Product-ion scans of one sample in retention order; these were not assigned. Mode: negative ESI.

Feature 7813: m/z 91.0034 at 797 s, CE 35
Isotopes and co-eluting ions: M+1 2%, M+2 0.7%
n,mz,RA %
1,53.5628,81
2,53.9406,89
3,58.8438,100
4,61.5588,80
5,62.2136,92
6,63.1087,90
7,64.0192,99
8,87.4143,81

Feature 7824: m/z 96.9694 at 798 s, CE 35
n,mz,RA %
1,78.9585,63
2,79.9567,100

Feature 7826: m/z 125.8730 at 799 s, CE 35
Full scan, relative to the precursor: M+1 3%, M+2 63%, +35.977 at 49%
n,mz,RA %
1,56.9560,98
2,59.9073,100
3,67.0807,80
4,90.0931,83

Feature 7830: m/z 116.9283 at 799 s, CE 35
n,mz,RA %
1,99.9251,100
2,116.9278,93

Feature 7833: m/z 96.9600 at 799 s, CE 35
n,mz,RA %
1,78.9585,21
2,79.9568,35
3,96.9595,100

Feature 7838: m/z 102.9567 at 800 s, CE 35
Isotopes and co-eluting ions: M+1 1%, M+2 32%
n,mz,RA %
1,64.5601,96
2,91.1312,100

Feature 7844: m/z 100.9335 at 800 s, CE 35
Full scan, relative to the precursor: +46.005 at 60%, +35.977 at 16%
n,mz,RA %
1,56.3381,98
2,94.3479,100

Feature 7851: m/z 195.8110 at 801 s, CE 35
n,mz,RA %
1,160.8412,100
2,195.8099,29

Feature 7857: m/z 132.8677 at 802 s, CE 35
n,mz,RA %
1,56.9194,5
2,78.9584,9
3,96.9689,10
4,99.9250,12
5,100.9250,6
6,100.9329,35
7,115.9199,51
8,132.8670,100

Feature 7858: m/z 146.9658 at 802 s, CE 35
n,mz,RA %
1,61.8865,7
2,61.9879,100
3,67.9530,7
4,70.0168,7
5,73.1000,7
6,79.9490,7
7,89.0236,13
8,100.9255,8
9,102.9312,21
10,102.9481,9
11,118.9649,10
12,126.9298,8

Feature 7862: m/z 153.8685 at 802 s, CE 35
n,mz,RA %
1,54.9949,6
2,55.9625,8
3,82.0291,19
4,84.1090,7
5,145.9865,6
6,148.8085,11
7,148.8185,7
8,149.0847,7
9,153.8677,100

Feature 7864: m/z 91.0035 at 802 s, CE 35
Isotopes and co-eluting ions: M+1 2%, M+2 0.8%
n,mz,RA %
1,53.8246,82
2,59.0098,78
3,64.7501,92
4,72.7072,100
5,86.7544,91

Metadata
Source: Homo sapiens
Instrument: Thermo Fusion Tribrid Orbitrap
Preparation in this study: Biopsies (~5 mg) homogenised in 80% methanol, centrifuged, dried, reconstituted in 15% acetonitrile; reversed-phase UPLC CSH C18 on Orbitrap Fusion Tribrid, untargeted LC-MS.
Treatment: before FMT-AID
Material: colon biopsy
Clinical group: ulcerative colitis
Sample: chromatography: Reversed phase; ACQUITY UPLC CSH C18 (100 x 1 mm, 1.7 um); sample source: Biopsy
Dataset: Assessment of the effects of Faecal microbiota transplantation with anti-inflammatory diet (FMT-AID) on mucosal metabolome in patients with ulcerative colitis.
